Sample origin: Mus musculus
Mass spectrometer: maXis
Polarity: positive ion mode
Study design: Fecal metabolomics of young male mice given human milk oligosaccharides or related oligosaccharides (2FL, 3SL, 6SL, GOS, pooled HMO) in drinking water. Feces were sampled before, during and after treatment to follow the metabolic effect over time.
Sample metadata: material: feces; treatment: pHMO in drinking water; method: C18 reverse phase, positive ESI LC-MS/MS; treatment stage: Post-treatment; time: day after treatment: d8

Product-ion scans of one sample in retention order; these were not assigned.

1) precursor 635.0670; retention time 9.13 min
635.0658 (100), 632.3784 (9), 632.1406 (8), 563.3676 (7), 115.0719 (6), 447.2788 (6), 633.3890 (5), 483.2535 (5), 175.1254 (5), 432.2524 (5), 449.2484 (5), 633.0509 (4), 633.1448 (4), 570.3379 (4), 133.0812 (4), 117.0868 (4), 329.2273 (4), 389.2432 (4), 431.7566 (4), 582.3371 (4), 147.0945 (4), 347.1889 (4)

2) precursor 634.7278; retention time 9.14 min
634.7263 (100), 632.1201 (6), 631.8844 (6), 396.2086 (5), 389.2405 (5), 447.2759 (5), 371.2262 (4), 409.2419 (4), 390.2411 (4), 313.1836 (4), 331.1988 (4), 421.2259 (4), 115.0705 (4), 493.2688 (4), 117.0871 (4), 275.1383 (4), 463.2737 (4), 99.0779 (4), 632.6992 (3), 87.0525 (3), 349.1660 (3), 615.0328 (3)

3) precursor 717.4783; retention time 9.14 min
389.2365 (100), 505.3185 (73), 117.0862 (70), 447.2748 (58), 563.3567 (55), 679.4342 (52), 331.1957 (46), 233.1681 (41), 564.3605 (40), 313.1878 (40), 621.3973 (34), 419.2320 (30), 713.7727 (28), 255.1493 (26), 371.2333 (24), 157.0980 (23), 387.2204 (23), 714.1008 (23), 487.3150 (22), 89.0564 (21), 622.3961 (21), 714.4496 (20)

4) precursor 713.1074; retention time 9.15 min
713.1071 (100), 117.0873 (7), 133.0801 (7), 711.4174 (6), 654.4086 (5), 349.1707 (5), 710.7416 (5), 389.2368 (4), 710.4175 (4), 654.0794 (4), 447.2725 (4), 653.7483 (4), 664.7424 (4), 459.2757 (3), 563.3563 (3), 144.0701 (3), 668.3966 (3), 659.0659 (3), 403.2214 (3), 374.2172 (3), 658.3958 (3), 175.1284 (3)

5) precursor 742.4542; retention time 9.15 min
742.4568 (100), 683.0897 (17), 683.4282 (10), 698.4278 (9), 166.0825 (8), 698.0987 (8), 740.3989 (6), 739.7545 (6), 739.7913 (6), 687.4441 (6), 505.3202 (6), 331.1922 (6), 682.7621 (6), 195.1113 (6), 389.2414 (6), 435.2098 (6), 689.0647 (5), 637.3863 (5), 432.7623 (5), 688.4311 (5), 723.4466 (5), 740.5075 (5)

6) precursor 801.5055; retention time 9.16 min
801.5073 (100), 175.1264 (2), 741.7860 (2), 147.0945 (2), 697.3892 (2), 757.1166 (2), 594.3536 (2), 234.1697 (2), 799.4252 (2), 233.1651 (2), 505.3162 (2), 477.2770 (2), 756.8017 (1), 157.1149 (1), 607.3420 (1), 186.1171 (1), 419.2463 (1), 87.0416 (1), 621.3839 (1), 89.0551 (1), 679.4427 (1), 742.7837 (1)

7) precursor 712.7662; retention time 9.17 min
712.7661 (100), 653.7393 (6), 418.2345 (5), 653.4062 (5), 505.3013 (5), 117.0868 (4), 658.4129 (4), 710.0771 (4), 310.1326 (4), 440.2493 (4), 374.2115 (3), 455.2373 (3), 115.0693 (3), 360.1953 (3), 654.0686 (3), 175.1230 (3), 177.1033 (3), 425.2343 (3), 547.3192 (3), 439.2625 (3), 483.2911 (3), 451.2283 (3)

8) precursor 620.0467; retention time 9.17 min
620.0460 (100), 539.9814 (8), 117.0868 (8), 133.0785 (4), 409.2420 (4), 491.2913 (4), 447.2370 (4), 447.2687 (4), 477.2780 (4), 503.2994 (4), 115.0715 (4), 345.1863 (4), 433.2552 (4), 438.2590 (4), 361.1994 (4), 570.3304 (4), 391.2101 (4), 505.3060 (3), 557.9818 (3), 99.0774 (3), 614.2612 (3), 483.2717 (3)

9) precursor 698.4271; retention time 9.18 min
698.4234 (100), 695.7396 (9), 638.7213 (5), 133.0776 (4), 157.1158 (4), 197.0999 (3), 389.2141 (3), 696.7175 (3), 117.0856 (3), 681.4172 (3), 144.0723 (3), 103.0685 (3), 377.2090 (3), 678.7417 (3), 151.0800 (3), 454.2559 (3), 410.7393 (3), 638.3820 (3), 475.2732 (3), 177.1049 (3), 639.0546 (2), 649.7260 (2)

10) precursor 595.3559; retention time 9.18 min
595.3553 (100), 447.2656 (12), 493.2607 (12), 387.2076 (12), 474.2796 (12), 157.1033 (12), 108.0805 (12), 445.2519 (11), 289.1153 (11), 475.2618 (11), 175.1209 (10), 184.8819 (10), 174.1045 (10), 555.8536 (10), 419.2392 (10), 563.3542 (10), 463.2180 (9), 478.0335 (9), 405.1887 (9), 592.6373 (9), 359.6875 (9), 490.2955 (9)

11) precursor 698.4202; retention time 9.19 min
698.4208 (100), 638.7228 (4), 695.7308 (3), 389.2232 (3), 696.7303 (3), 674.0570 (3), 483.2679 (2), 439.7464 (2), 177.1042 (2), 360.1917 (2), 117.0858 (2), 651.7221 (2), 217.0963 (2), 441.2400 (2), 331.1862 (2), 462.2353 (2), 695.3947 (2), 407.2032 (2), 673.7236 (2), 410.1196 (2), 678.7515 (2), 195.0967 (2)

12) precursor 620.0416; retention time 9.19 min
620.0386 (100), 539.9749 (10), 117.0833 (8), 367.1998 (5), 447.2745 (5), 506.3200 (4), 477.9679 (4), 363.1786 (4), 255.1435 (4), 115.0693 (4), 581.3322 (4), 309.1563 (4), 540.3146 (4), 467.2770 (3), 518.3173 (3), 591.0185 (3), 394.2024 (3), 512.2945 (3), 184.8759 (3), 313.1840 (3), 505.3087 (3), 309.9392 (3)

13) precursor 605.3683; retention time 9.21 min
605.3657 (100), 389.2230 (6), 421.2130 (4), 108.0817 (4), 363.1809 (4), 305.1407 (4), 506.3038 (4), 117.0859 (4), 331.1889 (4), 144.0687 (4), 405.2310 (3), 157.1125 (3), 504.2994 (3), 361.1964 (3), 602.4706 (3), 89.0543 (3), 447.2717 (3), 319.1634 (3), 429.2575 (3), 235.1035 (3), 541.8174 (3), 525.2521 (3)

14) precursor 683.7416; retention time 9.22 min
683.7421 (100), 681.0501 (5), 680.7168 (4), 133.0776 (4), 681.7243 (4), 681.3861 (3), 117.0842 (3), 461.2519 (3), 433.2466 (2), 476.2675 (2), 449.2464 (2), 195.0992 (2), 447.2629 (2), 391.2014 (2), 417.2415 (2), 509.2755 (2), 380.1984 (2), 635.0419 (2), 682.0437 (2), 505.2906 (2), 389.2086 (2), 493.2678 (2)

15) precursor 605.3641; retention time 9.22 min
605.3625 (100), 117.0843 (7), 319.1523 (7), 447.2626 (6), 363.1803 (5), 595.3320 (5), 389.2360 (5), 505.2964 (4), 335.1938 (4), 493.2712 (4), 87.0578 (4), 331.1917 (4), 233.1639 (4), 537.2952 (4), 461.1795 (4), 448.2622 (3), 548.3149 (3), 313.6880 (3), 480.2589 (3)

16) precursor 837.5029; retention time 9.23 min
837.5044 (100), 791.1395 (6), 782.4321 (3), 117.0825 (3), 389.2283 (3), 409.2382 (3), 801.4903 (3), 177.1050 (3), 834.1632 (3), 790.7935 (2), 438.7634 (2), 800.5968 (2), 809.0058 (2), 503.2908 (2), 790.8452 (2), 801.9900 (2), 780.4613 (2), 467.7858 (2), 835.1295 (2), 433.2153 (2), 640.4055 (2), 761.7794 (2)

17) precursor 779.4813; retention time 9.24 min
779.4814 (100), 776.4566 (23), 776.1214 (17), 776.7931 (15), 777.1232 (11), 777.4639 (6), 777.7885 (3), 505.3165 (2), 722.1000 (1), 447.2631 (1), 777.8317 (1), 389.2290 (1), 291.2080 (1), 717.0966 (1), 331.1921 (1), 233.1631 (1), 729.4178 (1), 607.3552 (1), 549.3222 (1), 131.0633 (1), 775.7745 (1), 665.3965 (1)

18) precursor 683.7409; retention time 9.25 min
683.7393 (100), 681.3922 (4), 117.0845 (3), 629.3749 (2), 682.2149 (2), 628.7140 (2), 89.0528 (2), 534.3035 (2), 681.0532 (2), 669.1338 (2), 255.1383 (2), 432.2560 (2), 607.3748 (2), 491.2780 (2), 115.0676 (2), 681.7273 (2), 447.2595 (2), 664.3862 (2), 319.1448 (2), 363.1730 (2), 564.3331 (2), 639.3748 (2)

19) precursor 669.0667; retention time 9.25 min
669.0636 (100), 667.3630 (4), 593.3508 (3), 666.3817 (3), 667.0464 (3), 144.0664 (3), 157.1122 (2), 433.2551 (2), 425.2411 (2), 89.0535 (2), 391.2029 (2), 505.2827 (2), 133.0763 (2), 419.2361 (2), 417.2270 (2), 275.1325 (2), 432.2404 (2), 666.7127 (2), 233.1647 (2), 439.2484 (2), 408.7228 (2), 666.0412 (2)

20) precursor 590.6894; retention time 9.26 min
590.6863 (100), 389.2287 (9), 588.3343 (9), 587.8274 (8), 435.2262 (8), 391.2029 (7), 577.3397 (6), 563.3350 (6), 505.3068 (6), 377.1963 (6), 133.0798 (6), 588.8428 (6), 381.2340 (5), 175.1207 (5), 588.0963 (5), 447.2584 (5), 503.2850 (5), 333.1703 (5), 564.3524 (5), 505.2655 (4), 117.0832 (4), 463.2810 (4)

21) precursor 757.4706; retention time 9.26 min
757.4711 (100), 621.3749 (2), 175.1236 (2), 563.3348 (2), 755.4156 (2), 389.2217 (2), 255.1451 (2), 233.1605 (2), 447.2642 (2), 117.0837 (2), 505.3105 (1), 677.4008 (1), 418.2210 (1), 157.1140 (1), 698.0806 (1), 679.4113 (1), 683.3689 (1), 491.2726 (1), 177.1027 (1), 476.2586 (1), 549.3057 (1), 186.1138 (1)

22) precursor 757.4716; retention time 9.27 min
757.4713 (100), 175.1199 (3), 447.2644 (3), 117.0841 (2), 505.3017 (2), 233.1609 (2), 755.4092 (1), 389.2267 (1), 600.3386 (1), 563.3394 (1), 679.4168 (1), 166.0775 (1), 732.4465 (1), 371.2185 (1), 737.4584 (1), 448.2720 (1), 713.0948 (1), 157.0947 (1), 313.1826 (1), 564.3386 (1), 331.1864 (1), 475.2671 (1)

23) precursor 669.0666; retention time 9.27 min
669.0665 (100), 177.1010 (4), 637.3668 (3), 667.3619 (3), 667.0359 (3), 666.3949 (3), 117.0834 (2), 99.0741 (2), 563.3378 (2), 393.1811 (2), 453.2602 (2), 477.2764 (2), 433.2425 (2), 151.0796 (2), 166.0809 (2), 424.2434 (2), 497.2611 (2), 255.1336 (2), 447.2313 (2), 649.3780 (2), 666.7245 (2), 447.2654 (2)

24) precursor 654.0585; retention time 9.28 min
654.0557 (100), 637.3691 (7), 651.3775 (5), 115.0679 (5), 652.0351 (4), 377.1882 (4), 117.0843 (4), 177.1004 (3), 447.2616 (3), 407.2044 (3), 347.1842 (3), 424.7256 (3), 403.2316 (3), 451.2325 (3), 366.2153 (3), 421.2073 (3), 651.7063 (3), 195.1083 (3), 521.2985 (2), 548.3275 (2), 449.2429 (2), 639.3551 (2)

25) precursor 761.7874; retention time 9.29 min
757.9724 (100), 758.4738 (97), 761.7836 (69), 758.9776 (33), 759.4719 (20), 757.4739 (9), 759.9792 (6)

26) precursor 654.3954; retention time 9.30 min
654.3939 (100), 652.0491 (4), 477.2836 (3), 448.2703 (3), 449.2485 (3), 612.8698 (3), 157.1122 (3), 505.3018 (3), 396.1956 (3), 374.1994 (3), 490.2929 (3), 635.3940 (2), 371.2210 (2), 475.2794 (2), 425.2229 (2), 367.1960 (2), 373.2148 (2), 651.3760 (2), 549.3206 (2), 115.0690 (2), 380.2526 (2)

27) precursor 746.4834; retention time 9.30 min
447.2657 (100), 505.3062 (86), 563.3404 (72), 389.2287 (72), 117.0846 (54), 621.3867 (54), 679.4244 (48), 737.4609 (38), 186.1131 (37), 175.1225 (37), 448.2711 (32), 331.1907 (27), 255.1425 (22), 622.3847 (22), 313.1811 (22), 506.3067 (20), 561.3284 (20), 619.3615 (20), 319.1525 (19), 233.1649 (19), 371.2184 (19), 698.4134 (18)

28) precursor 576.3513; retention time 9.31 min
576.3478 (100), 447.2643 (9), 563.3354 (6), 184.8769 (6), 391.2135 (6), 522.3028 (6), 491.2884 (5), 359.6987 (5), 233.1643 (4), 108.0773 (4), 374.1987 (4), 405.2187 (4), 565.3297 (4), 573.2129 (4), 417.2329 (4), 574.3933 (4), 299.1070 (4), 573.3638 (4), 429.2590 (4), 562.6641 (4), 184.9661 (4)

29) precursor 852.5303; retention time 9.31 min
852.5300 (100), 753.4543 (3), 99.0771 (3), 621.3810 (2), 637.3712 (2), 175.1238 (2), 157.1134 (2), 521.2945 (2), 271.1333 (2), 133.0777 (2), 737.4620 (2), 579.3393 (2), 795.4594 (1), 117.0829 (1), 390.2302 (1), 115.0659 (1), 191.1170 (1), 157.0956 (1), 679.4751 (1), 405.2318 (1), 811.5001 (1), 849.8337 (1)

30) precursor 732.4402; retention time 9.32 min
732.4406 (100), 133.0816 (3), 117.0856 (3), 637.3773 (3), 454.2490 (2), 455.2541 (2), 89.0565 (2), 672.7545 (2), 729.7519 (2), 157.1136 (2), 363.1873 (2), 440.2399 (2), 108.0763 (2), 115.0674 (2), 476.2670 (2), 432.2451 (2), 729.4156 (2), 475.2823 (2), 551.3066 (2), 725.4153 (2), 495.2546 (2), 727.4127 (2)

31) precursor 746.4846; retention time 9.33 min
447.2696 (100), 505.3093 (86), 389.2297 (71), 563.3421 (69), 331.1895 (56), 621.3832 (55), 313.1804 (44), 175.1234 (42), 117.0849 (40), 115.0682 (39), 371.2237 (39), 233.1661 (38), 680.4225 (36), 679.4211 (35), 737.4608 (34), 564.3442 (33), 99.0754 (32), 448.2679 (31), 688.0865 (23), 387.2141 (21), 506.3038 (21), 687.4266 (21)

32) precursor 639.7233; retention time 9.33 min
639.7202 (100), 637.9019 (4), 433.2568 (3), 117.0862 (3), 419.2410 (3), 505.3052 (3), 175.1242 (3), 405.2231 (3), 637.6609 (3), 479.2603 (2), 108.0774 (2), 454.2606 (2), 432.2445 (2), 636.1207 (2), 624.6114 (2), 636.8851 (2), 439.2583 (2), 373.2177 (2), 374.2027 (2), 391.2138 (2), 319.1566 (2), 549.3312 (2)

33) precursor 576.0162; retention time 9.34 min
576.0148 (100), 117.0863 (10), 447.2661 (10), 184.8787 (10), 574.3805 (7), 144.0686 (6), 503.2753 (6), 518.2850 (6), 505.3170 (6), 89.0561 (5), 175.1217 (5), 448.2699 (5), 405.2245 (5), 538.3889 (5), 389.2308 (5), 313.1802 (4), 453.0512 (4), 103.0331 (4), 506.3058 (4), 559.9755 (4), 97.0587 (4), 134.9987 (4)

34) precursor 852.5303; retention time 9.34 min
852.5309 (100), 175.1250 (3), 563.3387 (3), 233.1632 (3), 99.0801 (3), 747.1008 (3), 186.1145 (3), 810.1436 (2), 505.3138 (2), 331.1917 (2), 679.4203 (2), 191.1176 (2), 723.4144 (2), 670.7366 (2), 786.9908 (2), 695.4020 (2), 179.0849 (2), 810.4678 (2), 244.1512 (2), 350.2053 (2), 405.2114 (2), 619.3871 (2)

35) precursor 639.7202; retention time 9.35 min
639.7195 (100), 117.0845 (4), 177.1009 (4), 349.1590 (3), 447.2687 (3), 624.8704 (3), 432.2428 (3), 407.1992 (2), 636.6905 (2), 637.3820 (2), 581.3303 (2), 595.3381 (2), 337.1960 (2), 512.3036 (2), 197.1005 (2), 396.2138 (2), 561.3237 (2), 89.0552 (2), 593.0049 (2), 405.2252 (2), 518.3079 (2), 265.1450 (2)

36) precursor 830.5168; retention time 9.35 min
830.5182 (100), 117.0817 (2), 186.1130 (2), 389.2295 (2), 810.8190 (2), 651.3973 (2), 175.1247 (2), 133.0784 (2), 477.2758 (1), 115.0688 (1), 447.2631 (1), 810.1501 (1), 563.3477 (1), 652.3950 (1), 621.3829 (1), 433.2470 (1), 390.2371 (1), 767.4575 (1), 826.9935 (1), 419.2322 (1), 593.3553 (1), 826.5082 (1)

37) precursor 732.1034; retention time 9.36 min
732.1051 (100), 144.0677 (6), 729.7542 (4), 97.0605 (4), 117.0859 (4), 525.2593 (3), 491.2730 (3), 393.1860 (3), 730.0900 (3), 505.3008 (3), 449.2451 (3), 89.0539 (3), 313.1837 (3), 115.0700 (3), 607.3717 (3), 679.0761 (3), 712.7649 (3), 683.7384 (3), 685.7469 (3), 108.0810 (3), 677.4010 (3), 425.2332 (3)

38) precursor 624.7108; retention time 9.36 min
624.7107 (100), 621.9935 (42), 622.9948 (9), 539.9735 (7), 537.2889 (4), 447.2633 (4), 117.0841 (4), 557.9813 (4), 477.9602 (4), 255.1420 (4), 595.3282 (3), 133.0784 (3), 505.3032 (3), 390.2259 (3), 333.1638 (3), 289.9331 (3), 490.2756 (2), 403.2316 (2), 409.2389 (2), 477.2800 (2), 389.2291 (2), 479.2566 (2)

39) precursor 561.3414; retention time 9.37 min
561.3419 (100), 447.2711 (19), 559.3472 (17), 301.1181 (9), 505.3054 (9), 419.2393 (8), 117.0841 (8), 361.1932 (8), 184.8792 (7), 354.1704 (7), 105.0240 (6), 467.2641 (6), 101.0670 (6), 144.0706 (6), 521.3708 (6), 209.0969 (6), 172.0600 (6), 261.0758 (6), 188.0992 (6), 309.0868 (6), 395.7311 (6), 441.7819 (6)

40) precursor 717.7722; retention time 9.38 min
717.7725 (100), 133.0807 (3), 374.2005 (3), 418.2366 (2), 391.2167 (2), 715.0846 (2), 117.0850 (2), 352.2036 (2), 716.1798 (2), 255.1464 (2), 463.2690 (2), 233.1640 (2), 419.2408 (2), 505.3102 (2), 715.4323 (2), 462.2527 (2), 611.3221 (2), 389.2317 (2), 714.7534 (2), 491.2835 (1), 639.3672 (1), 487.3106 (1)

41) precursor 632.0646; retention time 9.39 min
389.2332 (100), 363.1814 (86), 629.3743 (79), 117.0876 (78), 99.0745 (75), 621.3878 (73), 433.2534 (69), 447.2705 (68), 505.3060 (66), 483.2766 (66), 630.3802 (62), 564.3493 (60), 512.8073 (58), 630.0429 (58), 133.0803 (57), 175.1249 (57), 454.2635 (57), 305.1395 (55), 629.7089 (55), 233.1635 (50), 308.1726 (50), 512.2909 (48)

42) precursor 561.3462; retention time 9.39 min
561.3440 (100), 389.1955 (16), 351.2025 (14), 559.3742 (13), 132.9888 (12), 424.2523 (12), 184.8772 (12), 535.3194 (12), 117.0897 (10), 158.9675 (10), 311.2748 (9), 558.6819 (9), 559.2625 (9), 437.2069 (9), 243.1623 (9), 232.9096 (9), 497.2775 (9), 420.2458 (8), 468.2525 (8), 192.9993 (8), 210.1036 (8), 219.1398 (8)

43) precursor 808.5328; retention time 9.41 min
808.5342 (100), 491.3094 (2), 117.0850 (2), 505.3223 (1), 781.5064 (1), 549.3408 (1), 607.3896 (1), 389.2405 (1), 751.4823 (1), 621.3979 (1), 433.2690 (1), 563.3589 (1), 766.4699 (1), 157.1017 (1), 622.8582 (1), 795.4902 (1), 805.8169 (1), 765.4608 (1), 782.5192 (1), 757.1400 (1), 447.2781 (1), 177.1068 (1)

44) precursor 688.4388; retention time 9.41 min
688.4380 (100), 685.7561 (2), 432.2581 (2), 175.1294 (2), 173.1003 (2), 403.2396 (2), 672.1537 (2), 535.3280 (2), 667.4127 (2), 191.1268 (1), 477.2775 (1), 681.4131 (1), 374.2242 (1), 593.3586 (1), 537.3086 (1), 117.0897 (1), 639.7448 (1), 405.2357 (1), 475.2888 (1), 157.1207 (1), 419.2571 (1), 195.0917 (1)

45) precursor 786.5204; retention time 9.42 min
786.5208 (100), 505.3174 (3), 447.2823 (3), 186.1176 (2), 117.0877 (2), 727.1279 (2), 766.8300 (2), 679.4356 (2), 563.3655 (2), 233.1695 (2), 389.2444 (1), 621.4069 (1), 766.4892 (1), 503.3029 (1), 782.5103 (1), 733.8071 (1), 732.1273 (1), 534.8145 (1), 732.4678 (1), 727.4413 (1), 766.1770 (1), 313.1999 (1)

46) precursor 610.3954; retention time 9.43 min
610.3948 (100), 447.2801 (4), 389.2432 (3), 331.1984 (2), 435.2447 (2), 505.3272 (2), 117.0891 (2), 87.0406 (2), 445.2682 (2), 319.1705 (2), 313.1985 (2), 438.7845 (2), 175.1295 (2), 115.0720 (2), 526.3317 (2), 563.3519 (2), 375.2228 (2), 404.7256 (2), 261.1292 (1), 458.7943 (1), 439.2744 (1), 487.3033 (1)

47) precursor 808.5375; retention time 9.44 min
808.5380 (100), 117.0890 (3), 766.1568 (2), 766.4914 (2), 433.2724 (2), 805.1734 (2), 805.4982 (2), 766.8290 (2), 723.4758 (1), 752.1486 (1), 804.8160 (1), 751.8213 (1), 389.2425 (1), 505.3271 (1), 621.4045 (1), 805.8416 (1), 549.3486 (1), 737.5295 (1), 665.4357 (1), 766.0808 (1), 767.1409 (1), 666.4291 (1)

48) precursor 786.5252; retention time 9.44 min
786.5242 (100), 505.3245 (3), 447.2829 (2), 313.1918 (2), 389.2458 (2), 117.0895 (1), 563.3655 (1), 621.4090 (1), 766.1569 (1), 767.1619 (1), 766.4827 (1), 680.4558 (1), 186.1218 (1), 99.0773 (1), 175.1299 (1), 679.4484 (1), 448.2878 (1), 622.4080 (1), 766.8361 (1), 233.1724 (1), 331.2015 (1), 737.4946 (1)

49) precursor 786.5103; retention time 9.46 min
786.5106 (100), 505.3147 (2), 447.2768 (2), 737.4804 (1), 766.4792 (1), 563.3580 (1), 767.1400 (1), 621.3994 (1), 389.2362 (1), 117.0858 (1), 766.1498 (1), 186.1181 (1), 175.1280 (1), 766.8030 (1), 313.1870 (1), 506.3146 (1), 679.4380 (1), 719.4633 (1)

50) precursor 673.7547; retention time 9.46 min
673.7537 (100), 672.1567 (4), 133.0807 (3), 671.8958 (2), 117.0863 (2), 447.2705 (2), 177.1037 (2), 233.1654 (2), 115.0703 (2), 671.3911 (2), 381.2132 (2), 671.9755 (1), 623.3740 (1), 391.2193 (1), 671.7220 (1), 389.2354 (1), 175.1263 (1), 350.2033 (1), 387.2175 (1), 649.0872 (1), 345.1926 (1), 483.2769 (1)

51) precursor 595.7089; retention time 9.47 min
595.7076 (100), 447.2751 (4), 448.2816 (3), 359.2055 (3), 449.2570 (2), 521.3238 (2), 429.2651 (2), 405.2286 (2), 563.3505 (2), 99.0757 (2), 115.0721 (2), 433.2569 (2), 475.7803 (2), 579.3498 (2), 87.0413 (2), 330.1847 (2), 504.3012 (2), 416.7354 (2), 409.7588 (2), 446.2700 (2), 438.7670 (2), 492.2722 (2)

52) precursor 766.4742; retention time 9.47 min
766.4756 (100), 117.0879 (5), 108.0814 (5), 411.2243 (3), 233.1681 (3), 713.1055 (3), 177.1094 (3), 519.3137 (2), 512.2963 (2), 144.0721 (2), 336.1887 (2), 717.7897 (2), 513.2908 (2), 133.0809 (2), 449.2568 (2), 763.4375 (2), 476.2814 (2), 712.4350 (2), 764.4385 (2), 193.1414 (2), 505.3051 (2), 446.6964 (2)

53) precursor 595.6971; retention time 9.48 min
595.6962 (100), 389.2301 (5), 447.2690 (4), 505.3036 (3), 563.3469 (3), 433.2518 (3), 115.0681 (2), 417.2414 (2), 117.0840 (2), 103.0351 (2), 561.3229 (2), 133.0796 (2), 458.2635 (2), 564.3505 (2), 431.2426 (2), 175.1202 (2), 380.7271 (2), 409.2365 (2), 381.2374 (2), 591.3367 (2), 186.1152 (2), 507.2825 (2)

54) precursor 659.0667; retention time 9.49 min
659.0670 (100), 366.2128 (3), 133.0774 (3), 579.3367 (3), 475.2762 (3), 117.0833 (2), 115.0699 (2), 391.2038 (2), 405.2169 (2), 453.2718 (2), 425.2390 (2), 177.1021 (2), 639.1232 (2), 603.3671 (2), 388.2292 (2), 439.2524 (2), 651.4006 (2), 419.2370 (2), 610.3650 (2), 197.1034 (2), 87.0388 (2), 447.2615 (2)

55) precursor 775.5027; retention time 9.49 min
505.3043 (100), 447.2684 (99), 389.2282 (92), 563.3427 (76), 117.0844 (66), 679.4228 (64), 621.3833 (62), 233.1606 (46), 737.4612 (46), 175.1226 (42), 157.1119 (38), 331.1916 (36), 448.2682 (35), 186.1132 (33), 752.1183 (31), 564.3449 (28), 313.1806 (27), 751.7846 (26), 622.3853 (25), 751.4532 (24), 157.0926 (23), 503.2869 (21)

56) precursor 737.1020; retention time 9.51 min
737.1014 (100), 688.4113 (2), 449.2446 (2), 688.7487 (2), 133.0800 (2), 305.1370 (2), 683.0483 (2), 89.0538 (2), 418.2232 (2), 377.1851 (2), 681.3951 (2), 410.2221 (1), 527.2802 (1), 352.1861 (1), 688.0646 (1), 425.2330 (1), 703.2005 (1), 321.1769 (1), 490.7733 (1), 735.5738 (1), 477.2733 (1), 87.0388 (1)

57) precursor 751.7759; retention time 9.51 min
751.7780 (100), 697.3998 (4), 639.3372 (2), 99.0737 (2), 697.7468 (2), 157.1114 (2), 233.1558 (2), 177.1036 (2), 144.0663 (2), 133.0753 (2), 410.7275 (2), 490.2738 (2), 497.7722 (2), 469.7499 (2), 453.2414 (2), 698.0790 (2), 484.2618 (2), 698.3937 (2), 719.9193 (2), 607.3620 (2), 437.2118 (2), 749.4373 (2)

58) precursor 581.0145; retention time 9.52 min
581.0128 (100), 447.2644 (4), 419.2270 (4), 366.2012 (4), 389.2242 (3), 505.3047 (3), 579.3051 (3), 331.1904 (3), 420.2334 (3), 115.0692 (3), 361.1945 (3), 395.2230 (3), 215.1305 (3), 446.2647 (3), 448.2582 (3), 87.0387 (2), 375.2153 (2), 117.0849 (2), 511.2874 (2), 477.2726 (2), 405.2148 (2), 175.1187 (2)

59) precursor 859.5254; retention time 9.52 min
859.5263 (100), 447.2581 (2), 389.2242 (2), 179.1017 (2), 621.3685 (2), 505.3010 (2), 175.1204 (2), 767.4550 (2), 117.0834 (1), 814.8016 (1), 593.3396 (1), 857.2202 (1), 89.0511 (1), 419.2309 (1), 751.7764 (1), 709.4210 (1), 815.1453 (1), 186.1123 (1), 768.4696 (1), 594.3505 (1), 477.2691 (1), 284.7913 (1)

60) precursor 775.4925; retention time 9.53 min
117.0822 (100), 389.2229 (94), 751.7740 (78), 447.2620 (72), 175.1204 (66), 679.4141 (62), 752.1061 (59), 186.1129 (55), 505.3037 (55), 563.3378 (49), 621.3752 (49), 751.4391 (46), 737.4510 (46), 722.4279 (41), 157.1124 (37), 722.0890 (36), 115.0672 (33), 233.1581 (32), 157.0902 (32), 722.7580 (31), 680.4114 (30), 313.1784 (28)
